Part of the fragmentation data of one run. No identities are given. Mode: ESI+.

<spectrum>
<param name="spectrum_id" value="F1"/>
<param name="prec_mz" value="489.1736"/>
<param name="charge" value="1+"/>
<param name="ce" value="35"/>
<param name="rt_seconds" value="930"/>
<mass_to_charge>359.8749 309.0959 308.1029 182.1471 181.0957 180.1205 179.0985 162.0401</mass_to_charge>
<abundance>0.03 1.00 0.80 0.04 0.05 0.04 0.09 0.03</abundance>
</spectrum>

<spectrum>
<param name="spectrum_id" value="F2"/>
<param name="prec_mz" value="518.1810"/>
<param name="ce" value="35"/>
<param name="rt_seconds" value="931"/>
<mass_to_charge>308.1136 233.1260 211.1461 179.0512 162.0385</mass_to_charge>
<abundance>1.00 0.03 0.09 0.09 0.03</abundance>
</spectrum>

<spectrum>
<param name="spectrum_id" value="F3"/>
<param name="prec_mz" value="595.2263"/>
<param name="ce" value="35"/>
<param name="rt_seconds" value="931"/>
<mass_to_charge>578.3321 577.3758 566.2800 563.1517 559.3121 540.9644 525.3394 501.9312 466.2194 448.2541 434.2232 433.1432 415.1217 399.2718 397.3074 392.0980 383.3484 342.8756 322.1526 273.2872 208.1102 195.2073</mass_to_charge>
<abundance>0.31 0.72 0.11 0.20 0.20 0.19 0.11 0.23 0.16 0.25 1.00 0.24 0.16 0.11 0.46 0.16 0.59 0.13 0.16 0.12 0.10 0.46</abundance>
</spectrum>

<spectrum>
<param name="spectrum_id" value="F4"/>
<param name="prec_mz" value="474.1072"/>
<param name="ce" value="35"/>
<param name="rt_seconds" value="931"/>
<mass_to_charge>456.0929 345.1611 327.1738 282.0562 240.0620 194.9848</mass_to_charge>
<abundance>0.10 0.04 0.20 0.32 0.09 1.00</abundance>
</spectrum>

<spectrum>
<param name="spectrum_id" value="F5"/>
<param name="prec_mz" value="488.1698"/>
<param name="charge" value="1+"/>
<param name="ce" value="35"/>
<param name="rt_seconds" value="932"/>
<mass_to_charge>358.8051 308.0858 181.1541 179.1021</mass_to_charge>
<abundance>0.02 1.00 0.05 0.07</abundance>
</spectrum>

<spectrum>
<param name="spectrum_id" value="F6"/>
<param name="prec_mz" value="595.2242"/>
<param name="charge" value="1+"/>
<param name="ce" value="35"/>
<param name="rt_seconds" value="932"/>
<mass_to_charge>577.3234 576.5384 563.2080 522.2221 512.3072 507.7315 505.1448 495.8989 445.9102 434.2728 433.1862 414.9648 414.0094 400.2186 383.3289 370.2761 367.1296 365.0648 310.3051 236.1174 219.0665 195.0746</mass_to_charge>
<abundance>0.60 0.47 0.14 0.21 0.16 0.17 0.17 0.10 0.21 1.00 0.17 0.15 0.14 0.10 0.51 0.10 0.14 0.20 0.14 0.12 0.13 0.26</abundance>
</spectrum>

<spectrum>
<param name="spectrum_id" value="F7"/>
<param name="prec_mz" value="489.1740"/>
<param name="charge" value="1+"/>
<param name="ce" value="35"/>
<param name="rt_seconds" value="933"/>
<mass_to_charge>359.9760 309.2028 308.1664 182.1342 180.1569 179.0335 162.0461</mass_to_charge>
<abundance>0.05 1.00 0.93 0.04 0.03 0.10 0.03</abundance>
</spectrum>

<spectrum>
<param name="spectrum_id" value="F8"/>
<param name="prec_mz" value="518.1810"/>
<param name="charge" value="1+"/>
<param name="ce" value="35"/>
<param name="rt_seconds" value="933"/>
<mass_to_charge>308.0743 233.1427 211.1312 179.1059 162.0235</mass_to_charge>
<abundance>1.00 0.03 0.11 0.11 0.03</abundance>
</spectrum>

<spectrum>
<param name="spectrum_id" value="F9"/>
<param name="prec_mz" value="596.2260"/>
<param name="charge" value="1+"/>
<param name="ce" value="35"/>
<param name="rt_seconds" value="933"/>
<mass_to_charge>578.9052 578.1323 564.5090 559.9861 531.9932 473.9896 467.0956 456.4287 449.3103 435.1338 434.1411 424.9340 415.9340 404.0352 391.0554 384.3903 383.3336 365.2126 335.9943 271.9628 261.1940 242.1174</mass_to_charge>
<abundance>0.31 0.93 0.32 0.26 0.25 0.46 0.25 0.19 0.18 0.51 1.00 0.19 0.25 0.28 0.18 0.16 0.25 0.22 0.35 0.23 0.22 0.43</abundance>
</spectrum>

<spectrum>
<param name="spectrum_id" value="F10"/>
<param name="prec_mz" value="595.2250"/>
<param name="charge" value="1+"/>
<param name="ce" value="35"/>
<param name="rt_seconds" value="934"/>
<mass_to_charge>578.2337 577.1866 576.4169 571.3608 563.1263 551.1346 548.7935 535.1404 511.0783 493.9697 438.3260 434.2576 433.0355 422.2436 400.2739 399.1875 397.1909 383.2207 376.1555 363.1994 351.1755 203.9780</mass_to_charge>
<abundance>0.29 0.36 0.29 0.12 0.12 0.22 0.12 0.14 0.17 0.15 0.11 0.83 0.34 0.17 0.14 0.14 0.42 1.00 0.14 0.16 0.12 0.14</abundance>
</spectrum>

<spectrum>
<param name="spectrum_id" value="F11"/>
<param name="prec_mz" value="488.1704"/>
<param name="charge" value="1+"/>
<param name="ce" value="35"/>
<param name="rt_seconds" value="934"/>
<mass_to_charge>358.9056 308.1002 181.1696 179.1667</mass_to_charge>
<abundance>0.02 1.00 0.06 0.06</abundance>
</spectrum>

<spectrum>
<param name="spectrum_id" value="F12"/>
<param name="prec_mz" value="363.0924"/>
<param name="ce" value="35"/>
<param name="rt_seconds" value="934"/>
<mass_to_charge>345.0431 326.9716 316.9273 260.8835 248.9886 234.1283 230.9753 213.1294 145.1203 127.0929 115.0697 109.0991</mass_to_charge>
<abundance>0.33 1.00 0.03 0.02 0.10 0.02 0.75 0.20 0.02 0.18 0.86 0.05</abundance>
</spectrum>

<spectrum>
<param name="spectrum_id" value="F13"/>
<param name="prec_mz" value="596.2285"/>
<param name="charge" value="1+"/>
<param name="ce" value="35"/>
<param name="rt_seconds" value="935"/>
<mass_to_charge>586.7680 579.2392 578.1334 560.1853 514.8206 505.9739 492.9779 482.0540 474.0256 462.9610 458.1735 449.1555 435.3122 434.2357 431.1349 413.1235 411.8141 398.1082 385.3752 371.4359 308.0411 282.0159</mass_to_charge>
<abundance>0.36 0.19 1.00 0.44 0.13 0.17 0.12 0.13 0.41 0.15 0.13 0.34 0.37 0.65 0.10 0.13 0.19 0.20 0.10 0.11 0.27 0.15</abundance>
</spectrum>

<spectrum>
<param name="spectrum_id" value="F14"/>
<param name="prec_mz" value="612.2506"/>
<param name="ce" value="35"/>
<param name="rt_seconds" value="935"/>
<mass_to_charge>594.2068 593.2731 580.3041 579.2552 537.3827 451.2675 450.2839 449.3432 448.2547 438.2141 437.2373 432.3269 400.2574 399.2366 398.2740 397.1916 367.1394 366.1747 337.8356 325.0046 270.8370 195.1413</mass_to_charge>
<abundance>0.15 0.11 0.23 0.32 0.12 0.55 1.00 0.53 0.12 0.28 0.29 0.15 0.33 0.75 0.71 0.40 0.15 0.13 0.10 0.20 0.11 0.10</abundance>
</spectrum>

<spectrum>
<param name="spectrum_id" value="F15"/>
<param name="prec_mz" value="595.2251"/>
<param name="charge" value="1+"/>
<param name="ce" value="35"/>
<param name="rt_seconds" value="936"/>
<mass_to_charge>585.8923 578.6954 577.0245 574.1205 563.3224 557.7750 522.2434 463.0675 448.3226 434.2808 433.1409 430.0458 415.0474 397.1429 383.3042 382.2809 368.2274 367.3491 365.3712 363.3855 351.2623 310.1886</mass_to_charge>
<abundance>0.25 0.14 1.00 0.28 0.19 0.12 0.19 0.16 0.18 0.96 0.20 0.12 0.20 0.41 0.70 0.16 0.13 0.16 0.39 0.11 0.14 0.25</abundance>
</spectrum>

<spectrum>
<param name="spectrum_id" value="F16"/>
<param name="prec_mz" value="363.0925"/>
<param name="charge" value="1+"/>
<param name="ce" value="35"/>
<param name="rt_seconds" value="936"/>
<mass_to_charge>344.9449 326.9968 248.9862 231.0557 223.1718 213.1213 145.0229 127.0701 115.0431 109.1249 105.0199</mass_to_charge>
<abundance>0.32 1.00 0.07 0.77 0.04 0.21 0.03 0.21 0.96 0.05 0.02</abundance>
</spectrum>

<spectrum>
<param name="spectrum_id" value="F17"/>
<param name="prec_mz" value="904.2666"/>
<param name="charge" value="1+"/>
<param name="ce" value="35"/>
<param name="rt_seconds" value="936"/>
<mass_to_charge>829.2277 775.0552 742.0406 613.1549 580.1018 470.1270 434.9340 341.2239 308.1660 273.2151</mass_to_charge>
<abundance>0.02 0.03 1.00 0.07 0.08 0.06 0.06 0.02 0.45 0.07</abundance>
</spectrum>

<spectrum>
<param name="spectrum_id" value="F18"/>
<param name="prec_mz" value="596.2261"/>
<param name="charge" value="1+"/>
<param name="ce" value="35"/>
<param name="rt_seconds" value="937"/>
<mass_to_charge>584.6017 578.3652 577.5922 560.1108 552.2548 542.2415 527.1528 522.4926 514.7473 487.3694 474.1793 467.2993 458.2267 449.4346 435.4565 434.2577 431.3538 398.2319 385.2841 384.4031 336.0956 300.1395</mass_to_charge>
<abundance>0.31 1.00 0.17 0.22 0.20 0.31 0.15 0.17 0.19 0.14 0.23 0.16 0.18 0.12 0.15 0.90 0.42 0.23 0.17 0.24 0.23 0.12</abundance>
</spectrum>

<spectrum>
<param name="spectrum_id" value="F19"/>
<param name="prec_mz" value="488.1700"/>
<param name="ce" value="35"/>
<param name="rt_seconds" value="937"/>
<mass_to_charge>358.9909 308.1186 233.1475 181.1866 179.0179 162.0829</mass_to_charge>
<abundance>0.03 1.00 0.02 0.06 0.07 0.02</abundance>
</spectrum>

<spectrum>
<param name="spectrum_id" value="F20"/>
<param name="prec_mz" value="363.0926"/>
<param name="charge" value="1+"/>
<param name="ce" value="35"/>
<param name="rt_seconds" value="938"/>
<mass_to_charge>344.9177 326.9483 248.9733 230.9712 213.1012 145.0239 127.1332 115.0824 109.0911</mass_to_charge>
<abundance>0.32 1.00 0.08 0.90 0.21 0.04 0.18 0.90 0.07</abundance>
</spectrum>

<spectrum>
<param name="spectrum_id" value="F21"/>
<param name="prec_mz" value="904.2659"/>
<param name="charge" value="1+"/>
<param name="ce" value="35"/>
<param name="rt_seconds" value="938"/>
<mass_to_charge>886.1356 775.0396 742.0748 613.0038 580.0010 470.2184 435.0325 341.1341 308.1010 273.1946</mass_to_charge>
<abundance>0.03 0.04 1.00 0.07 0.10 0.09 0.07 0.03 0.48 0.08</abundance>
</spectrum>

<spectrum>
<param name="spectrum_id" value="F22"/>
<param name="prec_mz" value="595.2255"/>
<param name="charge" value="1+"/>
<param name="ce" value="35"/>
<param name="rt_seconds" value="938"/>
<mass_to_charge>577.1508 513.9368 492.9593 488.8943 477.1272 452.2181 434.3082 433.0208 422.1935 414.4304 413.4833 397.4512 383.1985 371.2986 367.0524 363.1651 350.7328 325.6875 310.2304 277.8484 208.1540 195.0719</mass_to_charge>
<abundance>0.39 0.13 0.12 0.16 0.15 0.15 1.00 0.11 0.22 0.25 0.11 0.29 0.54 0.16 0.12 0.11 0.17 0.16 0.25 0.12 0.10 0.16</abundance>
</spectrum>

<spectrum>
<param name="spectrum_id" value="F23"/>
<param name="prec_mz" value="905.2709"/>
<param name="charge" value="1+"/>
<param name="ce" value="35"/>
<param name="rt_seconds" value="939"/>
<mass_to_charge>887.1438 868.9362 830.2751 775.8727 743.1098 742.1808 613.9670 613.0912 581.0555 580.0683 471.1512 470.0445 436.0895 309.1457 308.1064 274.2720 273.1530</mass_to_charge>
<abundance>0.03 0.02 0.02 0.04 1.00 0.24 0.06 0.03 0.07 0.03 0.04 0.05 0.02 0.19 0.36 0.05 0.08</abundance>
</spectrum>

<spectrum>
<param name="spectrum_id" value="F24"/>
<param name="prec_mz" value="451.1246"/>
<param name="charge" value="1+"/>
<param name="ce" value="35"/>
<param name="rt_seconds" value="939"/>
<mass_to_charge>437.3047 436.1332 434.2874 433.1267 415.2798 396.7091 385.0938 361.9869 336.9533 331.1721 309.0862 296.8563 289.0481 271.0360 249.0275 243.0857 152.9775</mass_to_charge>
<abundance>0.02 0.05 0.03 0.22 0.02 0.03 0.05 0.02 0.02 0.04 0.05 0.03 1.00 0.09 0.03 0.06 0.04</abundance>
</spectrum>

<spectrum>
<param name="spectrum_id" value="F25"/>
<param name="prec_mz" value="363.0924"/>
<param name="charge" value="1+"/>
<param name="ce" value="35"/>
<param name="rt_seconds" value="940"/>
<mass_to_charge>344.8910 326.9866 249.1089 231.0128 213.0461 183.1182 145.1340 127.0462 115.0585 105.1169</mass_to_charge>
<abundance>0.29 1.00 0.06 0.81 0.22 0.02 0.03 0.19 0.86 0.03</abundance>
</spectrum>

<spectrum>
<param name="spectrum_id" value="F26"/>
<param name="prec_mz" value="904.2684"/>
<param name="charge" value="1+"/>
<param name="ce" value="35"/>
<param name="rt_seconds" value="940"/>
<mass_to_charge>868.0461 829.0309 774.8969 742.0807 612.8266 580.0474 470.1146 434.9938 341.0836 308.1736 273.1703</mass_to_charge>
<abundance>0.03 0.02 0.03 1.00 0.06 0.08 0.09 0.05 0.02 0.48 0.10</abundance>
</spectrum>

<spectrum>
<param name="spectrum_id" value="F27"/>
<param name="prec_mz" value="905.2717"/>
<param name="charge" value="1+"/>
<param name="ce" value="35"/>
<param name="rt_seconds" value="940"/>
<mass_to_charge>869.0933 830.2367 776.0633 743.0568 742.2427 613.9592 613.0527 581.0311 579.9753 471.1188 470.1347 435.9170 434.9384 309.1839 308.1130 274.1976 273.2203</mass_to_charge>
<abundance>0.02 0.02 0.03 1.00 0.30 0.06 0.04 0.08 0.04 0.04 0.06 0.04 0.03 0.12 0.43 0.03 0.10</abundance>
</spectrum>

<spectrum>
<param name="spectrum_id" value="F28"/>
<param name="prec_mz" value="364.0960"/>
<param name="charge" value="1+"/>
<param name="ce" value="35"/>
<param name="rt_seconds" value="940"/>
<mass_to_charge>346.2840 345.6782 341.9498 327.9621 318.1387 307.2886 250.0198 247.0558 245.1119 232.1052 231.0184 214.0054 212.9482 186.1852 146.0325 129.0495 128.1413 127.1328 116.1109 115.1285 110.0845 109.0616</mass_to_charge>
<abundance>0.54 0.13 0.03 1.00 0.03 0.04 0.08 0.05 0.09 0.41 0.31 0.11 0.08 0.07 0.07 0.03 0.11 0.10 0.27 0.59 0.04 0.04</abundance>
</spectrum>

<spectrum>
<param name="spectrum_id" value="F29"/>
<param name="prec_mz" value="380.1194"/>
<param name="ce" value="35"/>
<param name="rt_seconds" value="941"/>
<mass_to_charge>311.9458</mass_to_charge>
<abundance>1.00</abundance>
</spectrum>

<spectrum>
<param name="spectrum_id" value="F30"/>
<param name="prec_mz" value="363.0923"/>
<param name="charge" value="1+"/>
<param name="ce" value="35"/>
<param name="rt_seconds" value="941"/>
<mass_to_charge>345.0430 327.0206 249.0316 231.0146 213.0764 145.0455 126.9989 115.0377 109.0767</mass_to_charge>
<abundance>0.27 1.00 0.08 0.76 0.19 0.02 0.18 0.83 0.06</abundance>
</spectrum>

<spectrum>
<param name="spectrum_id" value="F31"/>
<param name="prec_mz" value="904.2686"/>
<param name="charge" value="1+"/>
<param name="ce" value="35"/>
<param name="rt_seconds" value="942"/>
<mass_to_charge>829.1458 775.0700 742.1078 741.4849 613.0406 580.0200 470.1698 435.1708 341.1756 308.0760 273.1061</mass_to_charge>
<abundance>0.03 0.04 1.00 0.06 0.07 0.10 0.08 0.05 0.03 0.47 0.09</abundance>
</spectrum>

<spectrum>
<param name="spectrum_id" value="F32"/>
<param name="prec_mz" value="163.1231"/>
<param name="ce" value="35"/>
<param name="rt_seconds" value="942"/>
<mass_to_charge>147.1273 145.0659 142.8277 141.9677 139.8773 135.0771 132.1572 122.0270 107.1072 105.9807 101.0450 95.1186 90.9202 89.1199 69.1006</mass_to_charge>
<abundance>0.03 1.00 0.03 0.04 0.03 0.30 0.02 0.04 0.67 0.02 0.08 0.02 0.05 0.19 0.02</abundance>
</spectrum>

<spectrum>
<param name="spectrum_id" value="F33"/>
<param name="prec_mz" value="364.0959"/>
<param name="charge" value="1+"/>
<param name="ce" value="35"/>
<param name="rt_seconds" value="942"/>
<mass_to_charge>346.9089 346.0519 327.9723 326.8853 305.0056 298.0149 249.8956 247.1011 245.1043 232.0646 231.0661 213.9992 212.9066 186.1039 182.0168 146.1151 133.0444 127.9857 127.1116 120.1139 116.1332 115.0306</mass_to_charge>
<abundance>0.04 0.73 1.00 0.05 0.04 0.03 0.05 0.06 0.09 0.56 0.28 0.12 0.05 0.08 0.04 0.06 0.04 0.09 0.12 0.05 0.33 0.68</abundance>
</spectrum>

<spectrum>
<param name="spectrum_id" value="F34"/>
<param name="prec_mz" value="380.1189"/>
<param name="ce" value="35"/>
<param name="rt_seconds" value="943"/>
<mass_to_charge>311.9616</mass_to_charge>
<abundance>1.00</abundance>
</spectrum>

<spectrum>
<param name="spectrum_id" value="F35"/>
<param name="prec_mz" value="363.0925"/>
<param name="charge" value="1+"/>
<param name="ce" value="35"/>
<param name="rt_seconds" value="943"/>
<mass_to_charge>344.8280 327.0233 301.1151 248.9660 230.9519 223.0135 212.9874 183.0905 145.0778 127.1062 115.0859 109.0449 105.0563</mass_to_charge>
<abundance>0.30 1.00 0.02 0.09 0.89 0.02 0.21 0.02 0.02 0.16 0.90 0.05 0.02</abundance>
</spectrum>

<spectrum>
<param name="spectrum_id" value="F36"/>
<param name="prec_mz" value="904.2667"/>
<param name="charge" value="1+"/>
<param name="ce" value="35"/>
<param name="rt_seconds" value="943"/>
<mass_to_charge>885.9733 868.0510 829.1277 774.9409 742.0287 613.0561 580.0744 470.2015 434.9478 412.2242 308.1941 273.1323</mass_to_charge>
<abundance>0.03 0.02 0.03 0.06 1.00 0.10 0.11 0.08 0.07 0.02 0.56 0.09</abundance>
</spectrum>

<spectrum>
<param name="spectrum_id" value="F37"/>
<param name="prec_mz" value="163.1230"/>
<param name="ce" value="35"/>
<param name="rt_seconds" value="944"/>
<mass_to_charge>154.0636 151.1979 145.0681 139.8989 135.1317 131.0710 127.0669 122.0538 121.0771 119.0062 117.0745 107.1034 101.0791 89.0091</mass_to_charge>
<abundance>0.04 0.03 0.55 0.03 0.22 0.11 0.02 0.06 0.09 0.05 0.09 1.00 0.08 0.17</abundance>
</spectrum>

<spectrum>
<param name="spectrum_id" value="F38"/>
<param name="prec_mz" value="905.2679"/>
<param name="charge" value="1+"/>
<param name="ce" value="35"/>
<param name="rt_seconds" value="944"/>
<mass_to_charge>869.0519 830.1196 776.0303 743.1384 742.1398 668.3286 613.9503 612.9489 581.0751 580.1555 471.0909 470.1197 435.9794 435.2518 434.4032 341.2011 309.2148 308.1439 274.1957 273.0457</mass_to_charge>
<abundance>0.03 0.05 0.05 1.00 0.27 0.02 0.09 0.04 0.09 0.04 0.03 0.08 0.04 0.02 0.03 0.02 0.21 0.54 0.06 0.04</abundance>
</spectrum>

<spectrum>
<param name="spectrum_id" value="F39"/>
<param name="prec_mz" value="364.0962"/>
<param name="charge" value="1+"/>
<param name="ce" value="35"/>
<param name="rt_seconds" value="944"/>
<mass_to_charge>355.7941 355.0916 352.6883 346.1967 341.6706 328.0933 319.8168 309.6897 303.3113 249.0287 247.2272 243.2065 232.0681 230.9973 214.9752 214.1969 213.0831 187.2319 146.0918 128.1520 127.1218 116.1494</mass_to_charge>
<abundance>0.17 0.10 0.07 1.00 0.13 0.93 0.05 0.05 0.12 0.06 0.05 0.04 0.37 0.28 0.05 0.10 0.05 0.05 0.04 0.05 0.06 0.20</abundance>
</spectrum>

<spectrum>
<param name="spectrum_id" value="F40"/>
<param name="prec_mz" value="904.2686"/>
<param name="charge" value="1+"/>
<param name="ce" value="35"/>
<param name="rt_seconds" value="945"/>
<mass_to_charge>886.0363 829.0743 775.0714 742.1157 741.4776 612.9144 579.9859 574.1517 470.1519 434.8080 341.1080 308.0950 273.1884</mass_to_charge>
<abundance>0.04 0.02 0.07 1.00 0.06 0.09 0.10 0.03 0.08 0.08 0.03 0.52 0.08</abundance>
</spectrum>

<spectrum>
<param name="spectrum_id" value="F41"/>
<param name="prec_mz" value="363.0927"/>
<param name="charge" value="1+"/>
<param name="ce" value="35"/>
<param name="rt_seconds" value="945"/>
<mass_to_charge>353.8015 345.0916 327.0720 312.3790 301.0193 249.0130 231.0313 213.1524 127.1133 115.0921 109.0899</mass_to_charge>
<abundance>0.03 0.34 1.00 0.02 0.03 0.07 0.78 0.14 0.17 0.80 0.08</abundance>
</spectrum>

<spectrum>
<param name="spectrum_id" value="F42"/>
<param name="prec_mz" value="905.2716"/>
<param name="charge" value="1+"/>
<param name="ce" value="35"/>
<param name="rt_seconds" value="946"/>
<mass_to_charge>886.9321 830.0933 775.9357 743.1674 742.2214 613.9424 612.8485 581.0583 580.0831 471.1635 470.1696 436.0034 434.6600 341.0851 309.1785 308.0748 274.2099 273.1730</mass_to_charge>
<abundance>0.02 0.03 0.07 1.00 0.26 0.08 0.03 0.09 0.06 0.04 0.05 0.05 0.02 0.02 0.23 0.46 0.06 0.07</abundance>
</spectrum>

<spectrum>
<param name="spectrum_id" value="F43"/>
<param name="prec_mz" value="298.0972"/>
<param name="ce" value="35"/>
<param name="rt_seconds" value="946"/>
<mass_to_charge>253.0600 163.0803 145.1033 136.0961</mass_to_charge>
<abundance>0.09 0.06 0.02 1.00</abundance>
</spectrum>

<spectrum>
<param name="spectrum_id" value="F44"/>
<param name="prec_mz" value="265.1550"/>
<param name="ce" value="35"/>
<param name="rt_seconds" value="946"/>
<mass_to_charge>248.1091 206.1867 177.0961 152.1710 115.1076</mass_to_charge>
<abundance>1.00 0.22 0.84 0.08 0.09</abundance>
</spectrum>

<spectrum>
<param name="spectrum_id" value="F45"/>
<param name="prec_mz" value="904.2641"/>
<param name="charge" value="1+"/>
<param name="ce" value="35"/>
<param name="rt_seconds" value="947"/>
<mass_to_charge>829.2165 774.8788 742.0610 613.0215 580.0524 470.1603 434.9442 417.1044 412.1637 341.1310 308.1127 273.0574</mass_to_charge>
<abundance>0.04 0.06 1.00 0.08 0.14 0.08 0.04 0.03 0.02 0.02 0.54 0.14</abundance>
</spectrum>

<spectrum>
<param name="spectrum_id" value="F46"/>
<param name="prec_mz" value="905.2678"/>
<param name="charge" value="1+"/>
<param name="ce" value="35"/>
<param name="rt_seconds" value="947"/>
<mass_to_charge>887.0434 830.1937 775.9053 743.0820 742.1271 667.8608 614.1179 612.8592 581.0605 580.0589 471.0770 470.1501 436.0081 434.9642 341.0583 309.1551 308.0780 274.2204 273.0359</mass_to_charge>
<abundance>0.03 0.03 0.06 1.00 0.33 0.02 0.08 0.04 0.11 0.06 0.04 0.06 0.04 0.06 0.03 0.22 0.50 0.05 0.08</abundance>
</spectrum>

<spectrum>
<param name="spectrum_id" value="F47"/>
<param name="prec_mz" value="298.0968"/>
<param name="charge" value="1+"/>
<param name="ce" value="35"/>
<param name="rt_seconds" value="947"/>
<mass_to_charge>253.1683 163.0027 136.0619</mass_to_charge>
<abundance>0.07 0.07 1.00</abundance>
</spectrum>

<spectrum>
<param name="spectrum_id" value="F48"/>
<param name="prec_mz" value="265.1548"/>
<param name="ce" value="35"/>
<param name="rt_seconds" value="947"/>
<mass_to_charge>248.1885 206.2423 177.1536 152.1287</mass_to_charge>
<abundance>1.00 0.20 0.87 0.08</abundance>
</spectrum>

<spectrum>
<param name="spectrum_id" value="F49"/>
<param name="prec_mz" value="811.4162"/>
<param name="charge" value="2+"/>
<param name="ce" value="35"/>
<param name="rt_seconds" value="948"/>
<mass_to_charge>1223.6033 1222.5764 1166.5499 1165.5087 1164.4922 1066.4756 1065.4376 995.5449 802.2726 794.0718 793.2780 789.0162 788.3535 737.4700 736.7769 728.0422 723.4583 722.7778 680.5025 679.8992 666.9802 666.2289</mass_to_charge>
<abundance>0.03 0.08 0.07 0.18 0.07 0.09 0.05 0.03 0.03 0.10 0.06 0.06 0.19 0.33 1.00 0.08 0.05 0.12 0.48 0.13 0.04 0.15</abundance>
</spectrum>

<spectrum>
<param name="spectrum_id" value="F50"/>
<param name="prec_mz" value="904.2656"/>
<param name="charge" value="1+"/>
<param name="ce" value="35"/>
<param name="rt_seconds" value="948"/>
<mass_to_charge>829.1155 774.9396 742.0107 612.8615 580.0571 470.1339 434.8652 341.2443 308.1113 273.0641</mass_to_charge>
<abundance>0.02 0.06 1.00 0.12 0.16 0.09 0.06 0.03 0.54 0.09</abundance>
</spectrum>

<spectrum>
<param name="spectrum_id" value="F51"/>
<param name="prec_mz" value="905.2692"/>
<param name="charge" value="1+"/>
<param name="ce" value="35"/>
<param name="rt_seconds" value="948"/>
<mass_to_charge>869.0912 830.1081 776.1293 775.4869 743.1351 742.2120 614.0673 613.0891 581.0563 580.0803 471.2625 470.1326 435.9770 434.8669 341.2829 309.0878 308.0501 274.0963 273.1701</mass_to_charge>
<abundance>0.04 0.02 0.04 0.03 1.00 0.27 0.06 0.02 0.09 0.05 0.04 0.03 0.03 0.04 0.02 0.15 0.46 0.03 0.07</abundance>
</spectrum>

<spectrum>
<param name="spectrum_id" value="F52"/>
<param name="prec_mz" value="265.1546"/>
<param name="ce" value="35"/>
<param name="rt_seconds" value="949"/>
<mass_to_charge>248.1143 206.1067 177.1888 152.1611 115.1053 114.0961 89.0806</mass_to_charge>
<abundance>1.00 0.24 0.85 0.09 0.11 0.15 0.07</abundance>
</spectrum>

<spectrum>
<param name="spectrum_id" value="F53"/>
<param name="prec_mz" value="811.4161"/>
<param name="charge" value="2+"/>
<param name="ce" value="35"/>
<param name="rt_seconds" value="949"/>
<mass_to_charge>1223.5764 1222.6616 1221.6267 1166.5714 1165.5103 1164.6923 1066.5280 1065.5065 995.3892 994.4352 793.6224 789.0443 788.2895 738.0576 737.0422 736.4329 728.0726 722.9507 681.0087 680.2402 667.0168 666.2643</mass_to_charge>
<abundance>0.04 0.07 0.05 0.06 0.16 0.09 0.07 0.03 0.04 0.03 0.14 0.08 0.15 0.05 1.00 0.22 0.04 0.15 0.13 0.47 0.07 0.09</abundance>
</spectrum>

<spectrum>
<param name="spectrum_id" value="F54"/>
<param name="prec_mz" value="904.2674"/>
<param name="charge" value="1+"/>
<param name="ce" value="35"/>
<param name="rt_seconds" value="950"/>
<mass_to_charge>886.1670 829.1401 775.1017 742.0940 741.4848 612.9619 579.9785 574.1927 470.0768 434.7642 341.1354 308.1543 273.1283</mass_to_charge>
<abundance>0.02 0.03 0.06 1.00 0.10 0.12 0.16 0.04 0.07 0.04 0.02 0.57 0.12</abundance>
</spectrum>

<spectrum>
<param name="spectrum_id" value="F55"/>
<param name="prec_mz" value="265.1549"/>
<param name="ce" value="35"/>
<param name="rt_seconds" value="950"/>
<mass_to_charge>248.1878 206.2404 177.1295 152.1033 115.0536 114.1069 89.0983</mass_to_charge>
<abundance>1.00 0.17 0.81 0.08 0.08 0.10 0.07</abundance>
</spectrum>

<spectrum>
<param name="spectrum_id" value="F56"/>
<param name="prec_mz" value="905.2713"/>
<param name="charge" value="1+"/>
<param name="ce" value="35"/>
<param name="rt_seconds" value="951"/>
<mass_to_charge>887.2999 868.8871 829.9904 776.1185 775.0239 743.0637 742.3364 668.1086 613.9323 612.9630 581.1177 580.2331 575.1317 471.1837 470.0123 436.1603 434.9807 412.1799 309.1562 308.0681 274.1181 273.0992</mass_to_charge>
<abundance>0.04 0.02 0.03 0.08 0.03 1.00 0.47 0.03 0.06 0.04 0.08 0.07 0.03 0.04 0.04 0.03 0.08 0.03 0.24 0.44 0.07 0.12</abundance>
</spectrum>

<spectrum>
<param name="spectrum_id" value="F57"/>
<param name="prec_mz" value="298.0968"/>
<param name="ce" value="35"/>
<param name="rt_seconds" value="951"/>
<mass_to_charge>253.1207 163.0256 145.0708 136.1252</mass_to_charge>
<abundance>0.09 0.06 0.02 1.00</abundance>
</spectrum>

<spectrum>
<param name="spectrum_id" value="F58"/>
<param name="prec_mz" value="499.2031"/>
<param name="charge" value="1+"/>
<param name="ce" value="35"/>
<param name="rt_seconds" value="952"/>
<mass_to_charge>488.8359 481.9159 481.1442 461.4436 451.1866 444.7249 440.2694 439.1573 411.3872 409.1385 398.1073 384.3618 358.6765 353.2440 337.1488 319.3425 317.2811 313.2766 301.1701 273.2145 187.2314 147.1865</mass_to_charge>
<abundance>0.25 0.17 1.00 0.15 0.13 0.11 0.18 0.16 0.29 0.11 0.11 0.15 0.23 0.13 0.66 0.53 0.19 0.21 0.37 0.75 0.11 0.11</abundance>
</spectrum>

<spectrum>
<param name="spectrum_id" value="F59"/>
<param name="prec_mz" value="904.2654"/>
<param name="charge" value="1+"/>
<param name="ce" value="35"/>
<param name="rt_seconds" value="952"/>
<mass_to_charge>885.9725 829.1054 775.0244 742.0081 612.9660 596.7620 580.3072 579.6963 573.9847 470.1283 434.9603 416.9904 341.1069 308.1911 273.1805</mass_to_charge>
<abundance>0.03 0.05 0.08 1.00 0.12 0.03 0.06 0.07 0.03 0.09 0.06 0.02 0.03 0.88 0.21</abundance>
</spectrum>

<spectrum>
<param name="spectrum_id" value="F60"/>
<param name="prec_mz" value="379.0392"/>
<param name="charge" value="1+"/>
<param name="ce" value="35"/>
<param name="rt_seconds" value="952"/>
<mass_to_charge>310.9915 310.0061</mass_to_charge>
<abundance>1.00 0.29</abundance>
</spectrum>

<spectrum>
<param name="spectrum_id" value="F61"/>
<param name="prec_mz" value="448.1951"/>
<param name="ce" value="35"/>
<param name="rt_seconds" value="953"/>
<mass_to_charge>431.1911 430.1830 413.0860 406.3138 402.2794 388.1046 385.1689 363.1684 319.2250 302.1956 301.1331 284.2519 277.1673 259.1203</mass_to_charge>
<abundance>0.12 0.49 0.04 0.51 0.05 0.10 0.02 0.02 0.32 0.08 0.70 0.56 0.09 1.00</abundance>
</spectrum>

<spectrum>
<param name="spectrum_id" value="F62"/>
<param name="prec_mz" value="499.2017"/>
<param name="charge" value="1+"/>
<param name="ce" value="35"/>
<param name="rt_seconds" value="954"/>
<mass_to_charge>490.2876 482.9398 481.2607 463.0522 454.2899 451.1046 443.0739 440.7341 433.3285 414.3719 411.2093 368.0590 339.3910 337.1649 319.1886 318.2108 313.2686 301.1756 287.2312 259.0491 177.0106 160.1577</mass_to_charge>
<abundance>0.49 0.22 0.65 0.12 0.29 0.17 0.57 0.13 0.21 0.15 0.54 0.13 0.16 1.00 0.40 0.13 0.84 0.17 0.15 0.16 0.13 0.12</abundance>
</spectrum>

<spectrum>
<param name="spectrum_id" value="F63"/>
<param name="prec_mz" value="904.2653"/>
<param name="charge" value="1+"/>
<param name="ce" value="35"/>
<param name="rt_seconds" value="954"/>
<mass_to_charge>886.1745 829.2064 774.9692 742.0309 667.0901 612.9897 580.1320 579.4368 470.1462 450.9873 434.9483 308.1768 273.1617</mass_to_charge>
<abundance>0.03 0.09 0.18 0.72 0.02 0.07 0.11 0.02 0.03 0.02 0.10 1.00 0.29</abundance>
</spectrum>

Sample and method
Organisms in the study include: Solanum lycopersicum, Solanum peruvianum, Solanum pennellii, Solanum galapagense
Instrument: LTQ-FT (Thermo Fisher Scientific)
Sample: tissue: fruit; cultivar: LA1589; organism: Solanum pimpinellifolium
Study: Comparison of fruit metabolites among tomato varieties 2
